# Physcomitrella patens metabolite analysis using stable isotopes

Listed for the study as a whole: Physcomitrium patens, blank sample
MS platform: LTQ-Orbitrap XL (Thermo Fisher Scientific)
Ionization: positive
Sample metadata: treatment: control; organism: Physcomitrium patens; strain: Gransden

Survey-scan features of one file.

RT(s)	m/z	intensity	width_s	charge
9	141.959	1.2e5	33	-
21	130.008	9.7e4	33	-
28	303.884	2.2e4	19	-
33	132.004	8.2e4	17	-
47	132.004	7.8e4	12	-
50	141.959	1.1e5	17	-
52	130.008	8.2e4	19	-
52	113.964	7.3e4	43	-
62	132.004	8.2e4	10	-
64	173.030	8.2e4	31	-
64	130.008	8.0e4	77	-
64	163.133	6.8e4	48	-
69	199.029	1.1e5	113	-
91	173.030	7.9e4	29	-
91	102.034	5.6e4	116	-
95	141.959	1.0e5	16	-
95	163.133	6.7e4	100	-
95	113.964	6.3e4	9	-
102	171.149	1.6e5	67	-
102	141.959	1.1e5	36	-
105	113.964	5.2e4	36	-
115	110.020	1.4e5	52	-
134	119.107	4.3e4	12	-
137	112.018	3.3e4	7	-
137	303.884	3.3e4	10	-
137	149.956	1.7e4	10	-
149	113.964	3.7e4	54	-
175	141.959	1.1e5	36	-
175	119.107	5.0e4	41	-
193	195.088	8.2e4	60	-
193	110.020	5.7e4	91	-
196	102.034	4.0e4	21	-
196	303.884	2.5e4	10	-
196	112.018	1.9e4	10	-
198	119.107	5.2e4	21	-
215	102.034	3.4e4	64	-
220	171.149	1.3e5	34	-
220	119.107	4.9e4	24	-
244	119.107	5.1e4	19	-
244	230.985	2.2e4	124	-
246	191.954	2.6e4	87	-
246	233.980	1.7e4	115	-
249	204.027	5.0e4	149	-
249	176.032	1.7e4	143	-
252	250.051	2.3e4	72	1
254	119.107	5.2e4	11	-
257	279.004	2.2e4	61	-
268	119.107	5.4e4	15	-
273	149.953	1.6e5	12	-
275	155.030	8.7e4	13	1
275	168.025	1.7e4	15	-
277	239.967	1.4e5	8	1
277	123.040	1.3e5	13	1
277	306.957	1.3e5	8	-
277	105.003	1.3e5	10	1
277	122.532	1.2e5	15	-
277	171.992	1.1e5	10	-
277	157.015	9.2e4	8	-
277	272.942	8.9e4	13	1
277	267.929	8.9e4	8	-
277	187.082	8.8e4	13	1
277	200.973	7.1e4	8	-
277	114.988	7.1e4	8	-
277	112.068	6.9e4	13	-
277	308.955	6.7e4	10	-
277	110.010	6.6e4	10	-
277	139.527	6.3e4	10	-
277	192.062	5.9e4	13	-
277	255.939	5.0e4	13	-
277	309.974	4.3e4	8	1
277	281.944	4.2e4	10	-
277	228.108	3.9e4	10	1
277	130.522	3.9e4	8	-
277	174.025	3.6e4	10	-
277	143.997	3.6e4	10	-
277	283.026	3.5e4	10	1
277	218.984	3.3e4	8	-
277	152.032	3.2e4	10	-
277	337.969	3.2e4	8	-
277	162.563	3.1e4	15	2
277	279.911	3.1e4	8	-
277	170.047	2.8e4	13	-
277	423.955	2.8e4	8	-
277	150.494	2.7e4	10	-
277	283.941	2.7e4	6	-
277	119.076	2.4e4	15	-
277	280.993	2.4e4	8	-
277	102.536	2.4e4	10	-
277	296.965	2.4e4	10	-
277	151.492	2.3e4	8	-
277	213.018	2.2e4	10	-
277	269.011	2.2e4	8	-
277	119.014	2.1e4	8	-
277	114.004	2.1e4	10	-
277	123.531	2.1e4	10	-
277	268.948	2.1e4	8	-
277	240.917	1.9e4	8	-
277	269.994	1.7e4	8	-
277	244.947	1.6e4	8	-
279	152.951	3.9e4	12	-
279	181.988	3.8e4	10	-
279	140.962	3.5e4	10	-
279	126.937	3.4e4	12	-
279	151.042	3.4e4	10	-
279	151.030	2.7e4	13	-
279	151.028	2.4e4	10	-
279	248.157	2.3e4	13	-
279	167.963	2.1e4	12	-
279	184.986	2.1e4	42	-
279	146.030	1.8e4	10	-
279	202.038	1.7e4	10	-
279	208.990	1.7e4	12	-
279	105.963	1.7e4	8	-
286	122.586	2.9e4	10	-
288	141.959	1.6e5	108	-
288	191.954	2.3e4	31	-
288	228.171	1.8e4	10	-
291	139.098	2.4e4	11	-
294	204.027	4.7e4	31	-
294	102.571	2.6e4	11	-
294	227.035	1.8e4	26	-
296	212.176	1.4e5	14	1
296	171.149	1.2e5	24	-
296	119.107	5.1e4	31	-
296	110.020	5.0e4	29	-
296	436.342	4.5e4	26	-
296	113.964	3.0e4	29	-
299	279.004	2.7e4	29	-
302	130.086	9.3e4	8	-
302	195.088	8.5e4	92	-
302	283.263	4.2e4	35	-
302	1092.383	2.5e4	13	1
302	132.004	2.4e4	33	-
305	133.097	4.7e4	11	-
305	179.070	3.1e4	29	1
305	250.051	2.9e4	26	1
305	153.127	2.8e4	137	-
305	113.133	2.4e4	35	-
305	129.127	1.8e4	31	-
307	201.993	1.1e5	12	-
307	960.340	7.6e4	10	1
312	156.077	1.5e5	12	-
312	202.030	1.4e5	10	-
312	140.011	1.1e5	10	-
312	429.240	7.4e4	24	1
312	201.089	6.7e4	19	-
312	352.816	4.3e4	15	-
312	268.855	4.1e4	9	-
314	276.872	1.5e5	10	-
314	762.668	1.0e5	10	-
314	678.706	1.0e5	10	-
314	510.784	1.0e5	8	-
314	846.629	9.2e4	10	-
314	930.591	8.4e4	10	-
314	426.822	8.3e4	8	-
314	594.745	7.7e4	10	-
314	764.666	6.4e4	8	-
314	848.627	6.2e4	10	-
314	932.589	5.9e4	10	-
314	258.899	5.7e4	8	-
314	342.861	5.4e4	8	-
314	680.704	4.8e4	8	-
314	1016.550	4.4e4	8	-
314	194.033	3.8e4	13	-
314	512.782	3.2e4	8	-
314	596.743	3.1e4	8	-
314	520.739	2.0e4	13	-
314	409.272	1.9e4	19	-
316	360.833	1.3e5	11	-
316	998.531	1.1e5	9	1
316	703.666	1.1e5	9	-
316	744.648	9.7e4	7	-
316	227.116	8.8e4	11	-
316	950.561	7.9e4	7	-
316	661.686	7.7e4	7	1
316	702.667	7.5e4	9	-
316	821.622	6.2e4	7	-
316	782.638	6.1e4	11	-
316	192.910	5.6e4	11	-
316	698.676	5.1e4	11	-
316	989.544	4.7e4	7	-
316	614.715	4.3e4	11	-
316	1200.447	4.3e4	7	-
316	209.105	4.1e4	19	-
316	530.754	4.1e4	9	-
316	906.582	4.0e4	7	-
316	618.706	3.5e4	7	-
316	399.911	3.3e4	10	-
316	788.129	3.0e4	7	-
316	126.921	2.7e4	13	-
316	446.792	2.6e4	8	-
316	206.892	2.1e4	11	-
316	290.837	1.7e4	15	-
318	462.766	1.6e5	11	-
318	294.844	1.6e5	11	-
318	168.930	1.5e5	11	-
318	548.688	1.5e5	9	-
318	921.557	1.5e5	9	1
318	836.596	1.4e5	7	-
318	669.673	1.4e5	7	-
318	1006.518	1.4e5	7	-
318	786.629	1.4e5	9	-
318	1130.462	1.3e5	7	1
318	955.551	1.3e5	9	1
318	752.635	1.3e5	11	-
318	871.589	1.3e5	9	-
318	1005.519	1.3e5	7	-
318	828.610	1.2e5	9	-
318	1050.497	1.2e5	7	-
318	920.558	1.2e5	7	-
318	872.588	1.2e5	9	1
318	913.570	1.2e5	9	1
318	800.572	1.2e5	9	-
318	716.611	1.2e5	7	-
318	886.532	1.1e5	5	-
318	668.673	1.0e5	9	-
318	670.672	1.0e5	7	-
318	884.534	9.9e4	5	-
318	870.590	9.9e4	9	-
318	997.532	9.2e4	7	-
318	954.552	8.9e4	7	-
318	1039.513	8.9e4	9	1
318	912.571	8.8e4	7	-
318	634.647	8.8e4	7	-
318	802.570	8.6e4	7	-
318	1114.488	8.5e4	9	1
318	550.686	8.2e4	7	-
318	968.495	8.2e4	5	-
318	704.666	7.9e4	7	-
318	718.609	7.8e4	7	-
318	378.805	7.8e4	11	-
318	866.599	7.5e4	9	-
318	1081.493	7.4e4	7	1
318	1216.422	7.3e4	7	-
318	970.493	7.2e4	7	-
318	880.078	6.0e4	7	-
318	210.882	5.9e4	11	-
318	660.687	5.9e4	7	-
318	1034.523	5.8e4	7	-
318	1004.520	5.7e4	7	-
318	1038.514	5.7e4	7	-
318	466.725	5.5e4	7	-
318	630.670	5.2e4	5	-
318	382.763	5.2e4	7	-
318	315.950	5.2e4	13	-
318	231.989	5.2e4	11	-
318	838.098	5.1e4	5	-
318	796.116	5.0e4	5	-
318	122.928	4.9e4	11	-
318	968.531	4.8e4	7	-
318	448.753	4.7e4	7	-
318	923.058	4.6e4	5	-
318	651.795	4.6e4	11	-
318	837.098	4.2e4	7	-
318	298.802	4.0e4	11	-
318	1198.449	4.0e4	7	-
318	700.637	3.8e4	5	-
318	532.714	3.7e4	9	-
318	567.834	3.7e4	7	-
318	795.117	3.7e4	5	-
318	122.930	3.7e4	9	-
318	1214.422	3.6e4	9	-
318	884.570	3.5e4	9	-
318	716.648	3.4e4	7	-
318	754.136	3.3e4	9	-
318	619.705	3.1e4	7	-
318	914.072	3.1e4	7	-
318	712.155	3.0e4	12	-
318	483.873	3.0e4	10	-
318	956.053	2.9e4	7	-
318	122.919	2.8e4	9	-
318	188.637	2.5e4	13	-
318	1121.642	2.4e4	11	-
318	122.917	2.4e4	9	-
318	122.913	2.4e4	11	-
318	578.456	1.9e4	14	-
318	578.418	1.8e4	28	-
319	290.840	5.3e4	9	-
319	206.882	3.9e4	11	-
319	542.744	3.8e4	7	-
319	800.609	3.6e4	9	-
319	197.712	2.8e4	50	-
319	188.640	2.4e4	13	-
319	188.619	2.4e4	13	-
319	1139.651	2.3e4	9	-
319	188.611	2.0e4	13	-
319	188.645	2.0e4	58	-
319	188.648	1.7e4	16	-
321	253.029	1.6e5	7	-
321	196.048	1.0e5	5	-
321	654.864	9.9e4	7	-
321	570.902	8.2e4	7	-
321	486.941	7.5e4	7	-
321	299.034	5.8e4	5	-
321	592.833	4.5e4	7	-
321	508.872	4.4e4	7	-
321	287.162	2.9e4	19	-
321	321.219	1.7e4	19	-
323	349.231	1.5e5	7	-
323	516.218	1.1e5	6	-
323	554.174	1.0e5	6	-
323	176.116	9.8e4	7	-
323	174.886	9.5e4	9	-
323	509.104	8.3e4	7	-
323	386.954	4.2e4	6	-
325	311.042	1.6e5	9	-
325	478.030	8.1e4	5	-
325	348.998	6.8e4	7	-
325	320.041	6.3e4	7	-
325	304.144	4.1e4	9	-
325	304.158	3.7e4	9	-
325	214.840	3.5e4	12	-
325	147.062	2.4e4	5	-
325	304.142	2.4e4	9	-
325	293.117	2.2e4	5	-
325	358.070	2.1e4	7	-
327	286.140	1.2e5	9	1
327	440.074	1.1e5	7	-
327	433.193	9.7e4	9	-
327	158.003	6.5e4	16	-
327	129.576	5.4e4	7	-
327	144.075	4.8e4	9	-
327	201.993	4.2e4	16	-
327	179.538	4.0e4	7	-
327	336.949	3.9e4	7	-
327	305.148	2.5e4	7	-
327	289.880	1.9e4	7	-
328	232.980	9.0e4	14	-
328	401.035	8.7e4	7	-
328	138.581	8.1e4	7	-
328	276.155	4.7e4	9	-
328	230.635	3.4e4	7	-
328	349.073	3.3e4	7	-
328	234.947	3.2e4	9	-
328	136.930	3.1e4	7	-
328	179.070	2.9e4	16	-
328	153.957	2.1e4	7	-
328	272.854	2.1e4	7	-
328	265.613	2.0e4	9	-
328	277.151	1.7e4	9	-
330	299.117	1.1e5	9	1
330	141.959	7.4e4	16	-
330	123.079	5.7e4	7	-
330	214.086	5.3e4	10	-
330	427.164	4.9e4	10	-
330	134.559	4.8e4	9	-
330	123.075	3.9e4	7	-
330	158.961	3.8e4	16	-
330	434.916	3.5e4	7	-
330	283.122	3.1e4	9	-
330	241.059	2.1e4	9	-
332	525.142	1.5e5	7	-
332	278.063	1.3e5	9	-
332	335.074	1.2e5	9	-
332	623.109	9.2e4	7	-
332	225.016	8.1e4	9	-
332	265.122	7.7e4	14	-
332	186.956	7.6e4	18	-
332	265.093	6.0e4	10	-
332	521.067	5.2e4	7	-
332	155.570	4.9e4	9	-
332	373.030	4.5e4	9	-
332	200.076	3.8e4	7	-
332	133.055	3.8e4	16	-
332	463.132	3.6e4	7	-
332	504.099	3.1e4	7	-
332	133.052	2.6e4	12	-
332	435.149	2.6e4	10	-
332	355.983	2.5e4	7	-
332	133.048	2.2e4	10	-
332	133.070	2.0e4	10	-
332	133.050	1.9e4	14	-
332	133.069	1.8e4	10	-
332	564.180	1.7e4	9	-
333	336.070	1.3e5	10	-
333	144.006	9.9e4	9	-
333	182.985	9.8e4	16	-
333	283.045	9.6e4	7	-
333	106.048	9.1e4	14	-
333	399.144	8.8e4	9	1
333	265.130	7.0e4	10	-
333	179.982	6.9e4	9	-
333	265.127	5.2e4	10	-
333	265.095	4.6e4	12	-
333	265.082	3.8e4	10	-
333	137.573	3.3e4	9	-
333	559.023	3.1e4	12	-
333	476.093	2.2e4	7	-
333	298.097	2.2e4	9	-
333	163.071	2.1e4	9	-
333	235.180	1.9e4	16	-
335	247.069	1.4e5	7	-
335	440.116	1.1e5	7	-
335	569.090	1.0e5	7	-
335	596.100	9.1e4	7	-
335	626.109	6.9e4	7	-
335	133.056	6.2e4	12	-
335	260.053	6.1e4	9	-
335	345.036	5.7e4	7	-
335	133.064	5.6e4	14	-
